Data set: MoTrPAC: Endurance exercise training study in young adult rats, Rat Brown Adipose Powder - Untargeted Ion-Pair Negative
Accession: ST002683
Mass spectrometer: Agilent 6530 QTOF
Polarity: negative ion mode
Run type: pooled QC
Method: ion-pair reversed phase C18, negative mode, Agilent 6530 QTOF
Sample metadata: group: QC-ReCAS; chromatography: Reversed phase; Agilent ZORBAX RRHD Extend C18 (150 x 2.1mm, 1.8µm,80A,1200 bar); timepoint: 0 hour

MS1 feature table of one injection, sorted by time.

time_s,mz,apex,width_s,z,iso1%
111,523.979,2.2e3,11,-,-
111,286.105,2.0e3,13,-,-
111,739.959,1.9e3,10,-,-
111,605.980,1.8e3,14,1,59
112,659.949,2.0e3,31,-,-
112,687.987,1.9e3,10,-,-
113,143.991,3.8e3,28,-,-
113,478.981,2.8e3,12,-,-
113,519.957,1.8e3,21,-,-
114,340.995,3.6e3,20,-,-
114,534.920,3.5e3,17,-,-
114,146.966,2.5e3,17,-,-
114,314.872,2.4e3,17,-,-
114,210.922,2.2e3,24,-,-
114,722.978,2.1e3,10,-,-
114,370.919,2.0e3,22,-,-
114,231.978,1.9e3,8,-,-
114,358.949,1.8e3,9,-,-
115,422.997,4.8e3,22,-,-
115,576.941,3.8e3,20,1,58
115,658.943,3.1e3,21,-,-
115,410.940,3.0e3,23,-,-
115,396.977,2.1e3,18,-,-
115,440.966,1.9e3,22,-,-
115,636.889,1.8e3,10,-,-
116,434.950,5.1e3,22,-,-
116,305.023,4.9e3,20,-,-
116,468.886,2.1e3,18,-,-
116,632.883,2.1e3,6,-,-
116,710.883,1.9e3,16,-,-
116,593.949,1.8e3,16,-,-
117,680.959,2.8e3,19,-,-
117,368.920,2.6e3,23,-,-
117,528.906,2.3e3,17,-,-
117,600.951,2.2e3,19,-,-
117,618.914,2.0e3,11,-,-
117,660.952,1.7e3,15,-,-
118,558.968,6.1e3,20,1,39
118,516.953,5.6e3,20,-,-
118,580.985,4.8e3,18,-,-
118,318.976,3.9e3,29,-,-
118,532.923,3.4e3,19,-,-
118,644.987,3.1e3,16,-,-
118,577.945,2.4e3,35,-,-
118,594.935,2.3e3,19,-,-
118,614.981,2.3e3,15,-,-
118,596.951,2.2e3,19,-,-
118,636.877,2.1e3,14,-,-
118,698.936,2.0e3,13,-,-
118,736.937,1.9e3,21,-,-
118,740.940,1.8e3,16,1,70
118,478.878,1.7e3,16,-,-
119,334.976,3.3e3,15,-,-
119,374.926,2.9e3,20,-,-
119,436.946,2.4e3,21,-,-
119,452.917,2.4e3,25,-,-
119,816.927,2.1e3,15,-,-
119,690.915,2.1e3,18,-,-
119,722.966,2.0e3,15,-,-
119,219.977,1.8e3,13,-,-
119,672.939,1.8e3,14,-,-
120,392.965,7.2e3,30,-,-
120,510.935,4.7e3,21,-,-
120,714.960,4.1e3,19,-,-
120,550.889,3.6e3,16,-,-
120,614.923,3.4e3,17,-,-
120,738.954,2.9e3,15,1,40
120,587.002,2.7e3,20,-,-
120,396.875,2.7e3,18,-,-
120,652.926,2.4e3,23,-,-
120,802.974,2.4e3,19,-,-
120,460.910,2.3e3,16,-,-
120,511.947,2.2e3,25,-,-
120,634.887,2.1e3,20,-,-
120,696.927,2.1e3,13,-,-
120,714.884,2.0e3,11,-,-
120,435.956,1.8e3,12,-,-
120,628.878,1.8e3,20,-,-
121,498.982,5.6e3,20,-,-
121,656.952,4.3e3,22,1,39
121,598.957,4.1e3,17,-,-
121,627.018,4.1e3,16,-,-
121,640.969,4.0e3,21,1,50
121,378.904,3.9e3,16,-,-
121,332.976,3.4e3,11,-,-
121,796.962,2.9e3,20,-,-
121,223.020,2.8e3,29,-,-
121,552.887,2.8e3,20,-,-
121,494.938,2.8e3,29,-,-
121,382.012,2.6e3,24,-,-
121,692.912,2.3e3,17,-,-
121,412.935,2.2e3,29,-,-
121,654.955,1.9e3,5,-,-
121,232.998,1.8e3,10,-,-
122,562.987,5.9e3,20,1,32
122,492.955,4.4e3,14,1,29
122,217.854,4.1e3,12,-,-
122,394.961,3.8e3,22,-,-
122,410.947,2.9e3,9,-,-
122,173.013,2.3e3,9,-,-
122,550.954,2.3e3,26,-,-
122,352.946,2.3e3,21,-,-
122,785.006,2.3e3,14,-,-
122,554.985,2.2e3,11,-,-
122,536.907,2.2e3,19,-,-
122,590.940,2.0e3,13,-,-
122,778.923,1.8e3,14,-,-
123,414.977,4.0e3,12,-,-
123,334.973,2.9e3,13,-,-
123,662.985,2.9e3,17,-,-
123,450.918,2.6e3,13,-,-
123,454.921,2.5e3,9,-,-
123,734.928,2.5e3,10,-,-
123,814.935,2.3e3,14,1,42
123,370.924,2.1e3,11,-,-
123,744.990,2.1e3,19,-,-
123,293.021,1.9e3,10,-,-
124,397.004,7.4e3,10,-,-
124,574.952,5.5e3,21,1,36
124,387.027,5.0e3,27,-,-
124,720.976,4.7e3,17,-,-
124,592.938,4.5e3,19,1,49
124,505.000,3.8e3,25,-,-
124,572.966,3.3e3,7,-,-
124,674.940,3.3e3,14,1,42
124,703.003,3.3e3,18,-,-
124,315.002,3.1e3,11,-,-
124,518.950,3.0e3,18,-,-
124,390.861,2.6e3,18,-,-
124,610.906,2.5e3,19,-,-
124,477.975,2.4e3,18,-,-
124,632.892,2.3e3,19,-,-
124,798.956,2.1e3,7,-,-
124,508.938,2.0e3,11,-,-
124,778.988,2.0e3,20,-,-
124,608.911,1.9e3,16,-,-
124,456.930,1.9e3,19,-,-
124,533.012,1.8e3,8,-,-
124,514.950,1.8e3,21,-,-
124,618.921,1.8e3,8,-,-
125,621.001,6.7e3,17,-,-
125,482.982,5.6e3,19,-,-
125,416.977,5.6e3,20,-,-
125,490.965,4.3e3,10,-,-
125,250.972,3.8e3,10,-,-
125,321.019,3.5e3,10,-,-
125,614.985,3.2e3,15,-,-
125,732.931,3.1e3,20,-,-
125,696.986,2.9e3,18,-,-
125,252.969,2.9e3,11,-,-
125,496.969,2.6e3,8,-,-
125,512.932,2.5e3,18,-,-
125,650.932,2.4e3,24,-,-
125,472.870,2.3e3,8,-,-
125,659.940,1.8e3,16,-,-
126,135.031,5.5e3,11,-,-
126,476.965,5.0e3,30,-,-
126,632.957,3.4e3,21,-,-
126,296.900,3.3e3,21,-,-
126,634.952,2.4e3,20,-,-
126,458.000,2.0e3,25,-,-
126,532.980,2.0e3,22,-,-
126,553.971,1.9e3,18,-,-
126,774.917,1.9e3,15,-,-
127,557.974,2.7e3,23,-,-
129,420.059,6.2e3,13,1,21
129,360.037,2.7e3,11,-,-
130,442.042,3.4e3,9,-,-
130,344.072,3.0e3,9,-,-
130,628.041,3.0e3,6,-,-
130,438.031,2.9e3,12,-,-
130,218.006,2.7e3,31,-,-
130,502.060,2.7e3,12,-,-
130,520.034,2.3e3,10,-,-
130,460.013,2.2e3,11,-,-
130,366.056,2.1e3,9,-,-
131,442.039,2.7e3,14,-,-
131,360.131,2.4e3,8,-,-
131,513.115,2.1e3,10,-,-
131,524.042,1.9e3,13,-,-
132,491.132,6.5e3,10,1,26
132,530.183,4.2e3,7,1,37
132,497.151,3.6e3,10,-,-
132,405.104,3.6e3,8,-,-
132,612.191,2.5e3,10,-,-
132,573.136,2.5e3,10,-,-
132,618.215,2.0e3,5,-,-
132,650.229,2.0e3,6,-,-
132,436.073,1.9e3,31,-,-
132,500.165,1.8e3,4,-,-
133,289.184,6.6e3,6,-,-
133,415.147,6.5e3,8,1,26
133,283.163,6.4e3,7,-,-
133,189.097,5.8e3,8,-,-
133,409.129,5.7e3,9,1,26
133,365.169,5.5e3,7,1,26
133,459.117,5.4e3,7,-,-
133,262.070,5.4e3,11,-,-
133,339.163,5.3e3,8,-,-
133,486.221,4.4e3,7,-,-
